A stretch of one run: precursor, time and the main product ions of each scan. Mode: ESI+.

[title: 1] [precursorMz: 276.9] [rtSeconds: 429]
# peak_mz | I(rel)
235.0 | 100.0
216.9 | 43.5
230.9 | 40.7
222.9 | 29.6
225.4 | 29.6
222.4 | 28.7
233.9 | 27.8
146.1 | 27.3
262.9 | 26.9
213.9 | 25.9
253.0 | 25.9
260.9 | 25.9
272.9 | 25.9
233.9 | 24.1

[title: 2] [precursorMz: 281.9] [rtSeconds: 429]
# peak_mz | I(rel)
260.9 | 100.0
259.0 | 77.6
178.2 | 69.1
195.9 | 67.0
272.4 | 67.0
267.9 | 63.8
279.9 | 60.6
235.9 | 59.6
185.7 | 58.5
258.9 | 58.5
212.9 | 55.3
231.9 | 55.3
239.0 | 55.3
243.9 | 55.3

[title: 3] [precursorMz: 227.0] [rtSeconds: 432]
# peak_mz | I(rel)
185.0 | 100.0
186.0 | 57.2
139.0 | 50.3
175.0 | 38.7
148.1 | 38.2
204.0 | 35.3
190.6 | 34.7
183.9 | 33.5
162.9 | 31.8
146.9 | 31.2
149.9 | 31.2
204.0 | 31.2
193.0 | 30.1
183.1 | 28.3

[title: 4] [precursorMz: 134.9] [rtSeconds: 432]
# peak_mz | I(rel)
120.0 | 100.0
125.0 | 83.1
107.1 | 56.9

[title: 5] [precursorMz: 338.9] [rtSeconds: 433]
# peak_mz | I(rel)
290.9 | 100.0
269.9 | 65.1
318.1 | 59.6
297.9 | 49.5
329.9 | 49.5
330.4 | 48.6
315.9 | 44.0
155.9 | 43.1
295.9 | 42.2
323.2 | 41.3
277.9 | 40.4
191.0 | 39.5
296.4 | 39.5
259.9 | 38.5

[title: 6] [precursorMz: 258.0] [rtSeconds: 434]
# peak_mz | I(rel)
232.9 | 100.0
198.9 | 61.2
217.0 | 55.9
258.0 | 44.7
160.0 | 36.8
209.0 | 33.5
233.5 | 32.9
139.1 | 32.2
196.9 | 32.2
223.9 | 31.6
239.9 | 31.6
225.1 | 30.9
207.9 | 30.3
238.9 | 30.3

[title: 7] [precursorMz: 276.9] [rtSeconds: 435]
# peak_mz | I(rel)
235.0 | 100.0
236.0 | 47.7
145.8 | 41.8
248.9 | 39.2
207.1 | 38.6
198.9 | 37.9
270.4 | 37.3
189.4 | 36.6
176.9 | 35.9
177.4 | 35.9
210.9 | 34.0
272.1 | 34.0
275.2 | 33.3
212.9 | 32.7

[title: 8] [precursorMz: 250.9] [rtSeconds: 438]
# peak_mz | I(rel)
235.0 | 100.0
230.9 | 79.5
180.9 | 47.0
173.9 | 43.7
211.6 | 37.7
201.9 | 37.1
226.9 | 35.8
217.5 | 34.4
144.9 | 33.8
201.4 | 33.8
216.9 | 33.8
192.9 | 33.1
218.9 | 33.1
249.2 | 32.4

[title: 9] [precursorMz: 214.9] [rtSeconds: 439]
# peak_mz | I(rel)
214.9 | 100.0
200.9 | 98.9
126.0 | 94.7
190.0 | 66.3
157.0 | 63.1
149.9 | 62.1
173.0 | 62.1
193.9 | 62.1
195.0 | 62.1
147.9 | 60.0
173.9 | 58.9
128.0 | 57.9
209.9 | 56.8
192.4 | 55.8

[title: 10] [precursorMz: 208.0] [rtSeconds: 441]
# peak_mz | I(rel)
166.9 | 100.0
185.0 | 59.1
176.0 | 56.8
180.6 | 52.3
196.0 | 52.3
139.0 | 49.2
181.0 | 43.9
148.9 | 43.2
205.1 | 42.4
171.0 | 41.7
134.6 | 40.9
157.1 | 40.9
158.0 | 40.9
157.0 | 40.2

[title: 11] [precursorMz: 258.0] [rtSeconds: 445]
# peak_mz | I(rel)
234.9 | 100.0
216.9 | 82.5
253.0 | 41.0
253.0 | 38.5
241.4 | 36.1
230.9 | 34.9
233.0 | 33.7
198.9 | 33.1
122.1 | 32.5
196.4 | 30.7
141.0 | 28.9
127.5 | 27.1
224.0 | 27.1
212.9 | 26.5

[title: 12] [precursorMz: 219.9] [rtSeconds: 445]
# peak_mz | I(rel)
134.9 | 100.0
201.0 | 53.3
162.9 | 52.4
185.5 | 50.5
194.7 | 45.7
197.1 | 45.7
180.9 | 43.8
194.9 | 42.8
191.0 | 41.9
200.9 | 41.9
122.1 | 40.9
181.9 | 40.9
192.9 | 38.1
199.0 | 38.1

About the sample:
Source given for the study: Montastraea annularis
Acquired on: maXis
Method: maXis
Data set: M annularis microbial community isolates
Keywords: proteomics
